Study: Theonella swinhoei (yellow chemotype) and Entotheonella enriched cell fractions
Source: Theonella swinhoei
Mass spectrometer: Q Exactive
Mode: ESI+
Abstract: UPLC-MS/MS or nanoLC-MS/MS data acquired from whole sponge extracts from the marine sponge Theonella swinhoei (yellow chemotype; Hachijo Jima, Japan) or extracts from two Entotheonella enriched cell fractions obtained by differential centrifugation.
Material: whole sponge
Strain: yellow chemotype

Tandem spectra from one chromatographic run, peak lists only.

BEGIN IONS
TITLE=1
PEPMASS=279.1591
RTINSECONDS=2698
57.0707 12
71.0863 3
72.9378 2
90.9482 4
118.9429 34
136.9532 19
149.0233 100
150.0267 9
160.9895 29
177.0048 3
179.0001 54
180.0025 4
END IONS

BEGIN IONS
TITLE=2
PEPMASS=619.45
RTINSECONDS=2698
175.1329 100
176.1363 10
193.9662 14
199.1692 10
211.9758 15
227.2002 14
233.1747 45
255.2314 11
282.2791 14
284.2950 19
291.2151 10
303.3039 22
306.0909 11
309.2266 10
312.3253 21
321.3161 24
338.3410 39
367.2679 9
END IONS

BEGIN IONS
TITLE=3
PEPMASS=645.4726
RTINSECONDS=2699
135.1169 6
149.0233 73
157.1221 45
159.1377 6
175.1329 100
193.9660 6
211.9767 13
233.1742 36
234.1780 5
264.0654 12
291.2155 6
303.3039 6
307.2647 6
310.3102 6
312.3250 15
338.3405 15
362.1383 6
409.2741 11
END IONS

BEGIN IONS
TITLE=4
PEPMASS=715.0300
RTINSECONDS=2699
149.0233 32
157.1224 15
159.1379 3
167.0339 4
175.1329 38
176.1364 4
227.2005 29
228.2041 3
233.1746 17
291.2162 4
307.2632 3
309.2270 3
312.3262 6
338.3421 4
376.3183 11
377.3206 3
679.4617 3
713.5170 100
END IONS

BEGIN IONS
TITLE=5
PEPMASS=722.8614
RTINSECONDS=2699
157.1223 25
159.1380 6
171.1379 6
175.1329 61
176.1362 7
199.1693 9
227.2004 33
233.1745 25
255.2317 6
301.1409 26
307.2630 6
312.3259 9
389.1607 7
390.1667 8
410.2719 12
413.2659 100
414.2689 17
462.1883 7
END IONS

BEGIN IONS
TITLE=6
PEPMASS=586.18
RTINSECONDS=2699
149.0233 52
157.1222 31
175.1329 71
227.2004 100
228.2037 19
233.1743 20
238.9637 10
307.0990 18
316.0126 10
317.0106 24
319.0100 17
324.9799 15
341.9934 18
342.9905 30
344.9903 14
351.0874 12
362.1393 12
437.1049 15
END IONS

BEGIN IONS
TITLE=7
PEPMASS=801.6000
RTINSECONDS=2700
167.0338 52
168.0375 13
171.0053 3
189.0162 2
301.1404 26
413.2657 100
END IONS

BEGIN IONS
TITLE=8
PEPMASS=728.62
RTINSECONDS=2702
151.0283 5
157.1221 5
167.0338 100
168.0371 9
175.1330 11
233.1744 6
312.3259 18
393.2970 23
END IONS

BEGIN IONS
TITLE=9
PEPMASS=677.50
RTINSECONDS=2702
142.1226 10
149.0234 10
149.1324 35
153.1273 9
156.1382 11
163.1481 25
175.1329 17
177.1635 15
191.1787 10
198.1854 8
226.2165 9
233.2259 11
303.3042 77
304.3080 20
321.3146 73
322.3188 18
338.3409 100
339.3444 33
END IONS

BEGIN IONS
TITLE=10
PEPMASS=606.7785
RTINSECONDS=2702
133.0859 23
135.1170 10
149.0232 20
149.1324 8
157.1221 33
175.1328 78
176.1361 9
227.2003 45
228.2037 8
233.1742 31
266.9579 12
303.3036 15
312.3256 100
313.3291 13
321.3153 16
338.3418 24
429.2322 32
430.2347 9
END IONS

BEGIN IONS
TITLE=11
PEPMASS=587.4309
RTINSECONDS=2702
133.0861 13
149.0234 44
157.1223 41
173.0724 11
175.1329 100
176.1365 13
195.0835 11
227.2005 46
228.2038 32
233.1745 31
264.0648 20
304.0967 12
307.0995 12
319.0102 13
342.9901 16
344.9893 15
362.1388 22
413.2656 23
END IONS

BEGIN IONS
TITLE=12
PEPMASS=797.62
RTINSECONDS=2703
167.0338 93
168.0369 7
171.1375 2
199.1697 4
227.2003 100
228.2035 18
255.2316 5
279.1569 5
283.2630 2
END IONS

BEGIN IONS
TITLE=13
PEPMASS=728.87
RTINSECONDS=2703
151.0282 5
157.1226 5
167.0337 100
168.0371 7
175.1328 16
233.1744 6
312.3257 24
393.2967 30
477.2075 4
534.2825 4
END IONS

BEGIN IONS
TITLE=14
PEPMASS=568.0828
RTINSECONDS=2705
133.0860 11
149.0233 46
157.1223 27
175.1329 59
211.9763 20
227.2005 100
228.2049 11
233.1742 20
266.9588 15
312.3258 22
407.8176 19
425.8271 43
426.8276 16
427.8289 10
443.8367 11
463.3724 10
481.8152 17
482.8178 11
END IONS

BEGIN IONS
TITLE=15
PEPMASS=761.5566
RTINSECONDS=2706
157.1223 24
167.0340 13
171.1379 19
175.1330 62
184.0733 18
227.2003 58
233.1745 25
285.0088 16
299.0612 32
300.0621 13
307.2635 15
309.2787 25
319.2993 14
329.1775 20
355.0694 17
359.0280 20
393.2972 100
759.5502 16
END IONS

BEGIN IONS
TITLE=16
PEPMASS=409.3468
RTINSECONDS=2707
57.0707 11
69.0706 2
71.0863 15
74.0608 2
149.0233 100
150.0266 10
167.0339 5
169.1012 2
END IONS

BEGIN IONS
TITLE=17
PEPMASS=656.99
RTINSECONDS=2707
149.0233 25
157.1223 42
159.1378 9
173.1172 6
175.1329 100
176.1363 11
227.2004 64
228.2037 10
233.1745 40
251.1837 6
291.2166 8
309.2275 7
312.3259 11
338.3423 6
360.3227 6
447.2913 7
505.3315 6
621.4175 7
END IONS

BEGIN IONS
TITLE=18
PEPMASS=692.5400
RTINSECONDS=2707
149.0232 6
175.1329 4
199.1691 11
227.2003 100
228.2036 18
255.2315 12
256.2349 2
END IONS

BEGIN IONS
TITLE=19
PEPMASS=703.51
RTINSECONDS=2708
149.0233 33
150.0267 3
167.0339 4
175.1330 4
285.0092 2
299.0615 2
312.3256 100
313.3289 25
314.3319 3
355.0691 3
359.0282 2
END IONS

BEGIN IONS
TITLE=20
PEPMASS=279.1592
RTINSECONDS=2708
57.0707 13
71.0863 3
72.9378 3
89.9404 3
90.9483 6
116.9476 2
116.9637 3
118.9428 55
136.9532 33
148.9910 3
149.0233 100
150.0266 9
160.9895 47
161.9917 2
177.0049 4
179.0001 93
180.0025 6
197.0106 3
END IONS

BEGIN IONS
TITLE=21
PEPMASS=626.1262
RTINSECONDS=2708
149.0233 69
157.0861 8
157.1221 35
175.1328 77
186.1236 9
227.2004 100
233.1746 25
252.8718 10
255.2314 7
264.0649 8
285.0090 12
299.0613 11
312.3250 44
313.3290 30
355.0704 15
359.0274 10
383.8847 17
439.3925 7
END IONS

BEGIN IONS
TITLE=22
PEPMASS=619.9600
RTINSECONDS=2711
135.1171 16
149.0233 55
149.1323 15
157.1223 52
159.1378 11
175.1328 100
193.9658 11
211.9766 18
227.2004 68
233.1743 38
239.1063 47
282.2782 15
284.2944 17
303.3045 21
312.3260 20
321.3157 20
338.3412 30
495.8331 12
END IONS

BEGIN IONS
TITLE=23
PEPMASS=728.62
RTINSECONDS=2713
151.0284 5
157.1223 5
167.0339 100
168.0372 8
175.1326 14
233.1743 7
312.3257 25
358.1951 2
393.2975 26
477.2105 9
478.2134 2
517.2763 2
534.2830 5
END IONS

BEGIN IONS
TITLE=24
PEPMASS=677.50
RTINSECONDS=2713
142.1224 15
149.0234 24
149.1325 37
153.1273 12
157.1223 12
163.1479 26
175.1331 30
177.1635 15
191.1795 12
205.1950 10
233.1741 17
247.2420 11
303.3044 71
304.3082 21
321.3149 62
322.3181 23
338.3411 100
339.3447 35
END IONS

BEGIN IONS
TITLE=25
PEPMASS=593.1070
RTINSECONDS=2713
149.0234 47
157.1223 29
167.0556 13
171.1380 49
175.1329 67
199.1693 13
211.9766 13
227.2004 24
233.1747 28
239.0946 32
255.2318 71
256.2347 14
285.0095 100
286.0100 23
299.0615 62
312.3258 56
355.0693 47
356.0707 17
END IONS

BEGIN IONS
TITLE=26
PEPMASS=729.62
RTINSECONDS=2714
151.0285 8
157.1226 3
167.0339 100
168.0372 10
175.1328 15
233.1744 5
312.3263 23
313.3293 2
358.1957 3
393.2974 37
394.3004 7
449.2138 2
477.2103 9
478.2137 2
507.2947 5
534.2804 5
END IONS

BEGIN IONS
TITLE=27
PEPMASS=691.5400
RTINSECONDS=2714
149.0233 3
175.1329 3
199.1693 10
227.2004 100
228.2037 16
255.2316 12
256.2348 2
END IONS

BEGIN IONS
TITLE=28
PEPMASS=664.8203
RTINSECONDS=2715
149.0233 14
157.1224 8
159.1379 2
174.9921 9
175.1329 19
227.2004 100
228.2038 10
233.1741 8
285.0090 3
299.0612 2
312.3259 6
359.0283 11
495.2659 3
END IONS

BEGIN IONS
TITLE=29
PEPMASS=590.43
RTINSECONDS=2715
171.1378 55
175.1328 100
176.1359 13
199.1694 19
227.2002 45
233.1745 40
249.9912 10
255.2315 88
264.0654 12
285.0096 8
304.0979 8
309.2273 9
311.2945 12
312.3263 35
362.1410 12
411.3607 9
413.2657 21
441.2965 24
END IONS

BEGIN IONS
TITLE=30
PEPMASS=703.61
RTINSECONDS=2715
149.0233 30
150.0266 3
167.0338 3
175.1329 5
285.0088 2
312.3256 100
313.3287 26
314.3320 3
355.0687 2
359.0286 3
END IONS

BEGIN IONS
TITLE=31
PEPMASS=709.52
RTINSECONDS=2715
175.1328 3
199.1691 11
227.2003 100
228.2036 19
255.2315 12
256.2349 2
END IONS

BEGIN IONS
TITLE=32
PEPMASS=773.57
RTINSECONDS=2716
175.1328 100
184.0732 15
233.1745 44
285.0098 15
299.0614 23
301.1417 21
307.2627 16
329.1767 14
355.0692 23
359.0286 23
385.2448 12
409.2743 17
410.2730 12
413.2656 85
414.2697 31
505.2403 13
643.2899 11
689.3326 27
END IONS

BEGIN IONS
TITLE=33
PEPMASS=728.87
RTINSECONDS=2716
151.0282 6
157.1225 3
167.0338 100
168.0373 10
175.1329 16
233.1748 7
312.3246 16
358.1956 3
393.2962 21
477.2083 8
478.2130 3
517.2773 2
END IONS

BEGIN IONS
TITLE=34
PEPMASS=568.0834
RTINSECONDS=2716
149.0233 56
157.1223 30
175.1328 55
211.9762 22
227.2003 100
228.2036 12
233.1744 16
266.9585 17
306.0907 9
312.3253 14
323.0939 10
324.1007 11
407.8143 9
422.8037 9
425.8267 26
426.8284 15
443.8372 9
481.8145 11
END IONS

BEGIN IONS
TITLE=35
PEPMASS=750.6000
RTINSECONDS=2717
171.1378 6
199.1693 4
227.2003 100
255.2313 6
283.2627 11
301.1405 8
413.2657 34
414.2690 9
END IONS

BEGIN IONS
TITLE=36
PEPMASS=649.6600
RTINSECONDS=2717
157.1223 2
175.1329 5
227.2004 11
228.2040 2
312.3257 100
313.3288 24
END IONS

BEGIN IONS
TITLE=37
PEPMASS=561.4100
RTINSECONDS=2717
117.0912 29
149.0233 22
150.0267 6
157.1221 10
167.0343 2
171.0992 4
173.0788 6
175.1329 20
177.0546 5
227.2003 100
228.2038 16
233.1745 5
301.1407 9
367.1355 3
368.1438 8
369.1513 2
410.2714 2
413.2658 31
END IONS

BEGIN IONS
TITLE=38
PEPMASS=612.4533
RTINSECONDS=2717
149.0233 45
157.1223 32
175.1328 74
223.0627 23
225.0426 23
227.2003 90
233.1743 26
239.0942 20
285.0092 42
299.0614 100
300.0608 31
307.0986 22
317.0091 19
319.0109 18
342.9890 25
355.0694 74
356.0701 31
357.0688 19
END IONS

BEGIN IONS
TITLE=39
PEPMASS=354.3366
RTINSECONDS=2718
57.0707 54
67.0550 24
69.0706 84
71.0863 47
81.0705 61
83.0861 100
85.1018 26
95.0860 69
97.1017 91
100.0761 28
107.0859 21
109.1015 41
111.1171 44
114.0916 27
121.1014 38
123.1170 24
135.1169 39
149.1324 29
END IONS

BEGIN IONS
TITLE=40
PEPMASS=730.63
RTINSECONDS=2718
151.0285 11
157.1228 4
167.0338 100
168.0372 14
175.1326 23
233.1750 4
312.3250 31
313.3271 5
347.8222 2
393.2971 36
394.3005 9
449.2126 3
477.2084 9
478.2122 3
END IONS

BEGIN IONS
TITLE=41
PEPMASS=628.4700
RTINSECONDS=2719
133.0862 6
149.0233 83
157.1223 20
159.1379 6
167.0337 9
175.1329 55
176.1363 6
223.0630 6
225.0422 6
227.2003 100
228.2033 18
233.1749 19
285.0090 17
299.0607 11
312.3259 7
355.0691 17
356.0687 7
359.0271 6
END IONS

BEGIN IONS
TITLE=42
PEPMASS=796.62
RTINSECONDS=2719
167.0338 23
227.2003 100
228.2037 17
END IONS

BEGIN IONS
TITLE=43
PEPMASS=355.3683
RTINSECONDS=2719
57.0707 58
67.0549 24
69.0706 85
71.0863 49
81.0704 58
83.0861 100
85.1017 29
95.0860 64
97.1016 93
100.0761 27
109.1015 42
111.0807 23
111.1171 45
114.0916 28
121.1013 39
123.1170 22
135.1169 41
149.1324 28
END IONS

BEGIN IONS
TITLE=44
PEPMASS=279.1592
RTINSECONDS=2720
57.0707 13
71.0862 3
72.9377 3
81.0008 2
90.9482 4
109.0318 2
118.9428 25
136.9531 17
149.0232 100
150.0265 9
160.9894 21
177.0047 2
179.0000 44
180.0026 3
END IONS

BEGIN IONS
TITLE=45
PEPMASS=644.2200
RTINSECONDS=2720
133.0861 15
149.0233 57
157.1223 43
159.1377 7
175.1328 100
193.9659 16
211.9766 28
227.2003 12
233.1746 37
242.0026 6
255.2313 10
304.0959 5
306.0902 6
307.2626 13
312.3249 16
323.0931 10
324.1012 11
362.1397 6
END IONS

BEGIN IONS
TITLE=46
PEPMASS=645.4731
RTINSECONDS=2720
149.0234 11
157.1222 9
159.1385 2
175.1329 21
176.1367 2
227.2003 100
233.1751 7
264.0659 2
304.0980 2
309.2033 3
312.3254 3
321.3157 2
338.3416 2
362.1378 2
END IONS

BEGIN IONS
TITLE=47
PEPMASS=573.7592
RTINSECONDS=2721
133.0860 13
149.0233 46
157.1223 53
159.1378 8
171.1377 14
175.1329 100
176.1366 10
182.1905 16
199.1692 9
227.2005 21
233.1744 37
247.9970 11
255.2314 23
291.2164 10
309.2269 8
312.3257 10
362.1390 8
413.2664 23
END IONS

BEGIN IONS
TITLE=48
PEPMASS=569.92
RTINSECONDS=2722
118.0946 10
129.0550 7
133.0859 16
149.0233 74
157.1222 42
163.1330 10
167.0342 13
175.1329 80
176.1361 10
227.2004 100
228.2039 20
233.1744 25
264.0648 7
312.3257 12
362.1388 10
410.2710 11
413.2678 8
422.8032 10
END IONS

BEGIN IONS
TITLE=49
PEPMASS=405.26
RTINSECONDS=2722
109.1015 11
111.0444 2
111.1172 3
127.1119 16
129.0183 2
129.0547 4
149.0233 100
150.0266 4
165.0182 8
167.0338 4
324.9656 2
END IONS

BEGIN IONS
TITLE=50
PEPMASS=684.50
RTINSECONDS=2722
149.0234 56
157.1223 27
159.1380 7
167.0338 6
175.1329 64
176.1363 6
225.0424 8
227.2004 6
233.1745 27
239.0937 6
285.0092 9
299.0613 8
312.3257 100
313.3291 28
355.0697 8
359.0279 26
360.0288 10
413.2656 16
END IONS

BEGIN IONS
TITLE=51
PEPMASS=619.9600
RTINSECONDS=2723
135.1168 15
149.0232 39
149.1324 13
157.1222 48
175.1328 98
211.9762 18
227.2003 66
233.1741 37
239.1064 100
240.1098 15
282.2791 12
284.2945 14
299.0618 16
303.3039 23
312.3256 34
321.3148 20
338.3410 31
495.8329 15
END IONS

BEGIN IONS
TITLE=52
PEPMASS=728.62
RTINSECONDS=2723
151.0287 5
157.1222 6
167.0338 100
168.0370 10
175.1329 15
233.1742 8
312.3264 19
338.3416 2
393.2976 16
477.2113 2
END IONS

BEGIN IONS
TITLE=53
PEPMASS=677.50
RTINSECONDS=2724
142.1228 10
149.0233 25
149.1326 35
151.1483 8
153.1272 8
156.1384 9
157.1223 15
163.1478 21
175.1328 35
177.1638 13
191.1791 9
233.1751 12
303.3040 67
304.3069 24
321.3148 63
322.3181 18
338.3413 100
339.3442 29
END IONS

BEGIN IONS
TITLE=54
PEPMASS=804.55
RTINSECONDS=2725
171.0053 4
175.1328 2
189.0156 5
301.1406 30
302.1442 6
413.2657 100
414.2689 33
415.2723 5
802.5691 4
END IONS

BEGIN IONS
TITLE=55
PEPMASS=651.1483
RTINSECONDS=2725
149.0233 5
157.1223 4
175.1328 12
227.2003 13
228.2043 4
233.1749 5
312.3256 100
313.3289 29
314.3323 3
END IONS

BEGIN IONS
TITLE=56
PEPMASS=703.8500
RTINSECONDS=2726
149.0232 30
150.0265 3
167.0338 3
175.1328 3
299.0612 2
312.3255 100
313.3287 25
314.3317 4
355.0693 2
359.0278 2
END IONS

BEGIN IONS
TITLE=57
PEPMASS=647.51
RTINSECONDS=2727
157.1223 3
175.1329 6
227.2003 100
228.2036 15
233.1741 2
312.3256 100
END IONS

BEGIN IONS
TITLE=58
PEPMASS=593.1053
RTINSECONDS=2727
133.0860 14
149.0235 44
157.1223 43
167.0556 16
175.1328 100
227.2006 21
233.1744 33
239.0944 37
255.2317 15
268.9781 13
285.0093 97
286.0094 22
294.9897 12
299.0612 71
300.0622 12
312.3259 64
355.0694 57
356.0695 16
END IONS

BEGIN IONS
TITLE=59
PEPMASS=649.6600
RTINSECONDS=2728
149.0233 2
157.1222 3
175.1329 7
227.2004 55
228.2038 12
233.1743 3
312.3257 100
313.3289 23
END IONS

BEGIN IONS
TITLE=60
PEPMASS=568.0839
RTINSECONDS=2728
133.0860 12
149.0232 69
157.1222 31
167.0338 10
175.1328 64
211.9764 24
227.2002 100
228.2048 11
233.1742 22
266.9578 15
306.0889 10
312.3261 11
407.8151 18
425.8267 30
426.8279 17
463.3698 14
481.8160 16
522.4478 13
END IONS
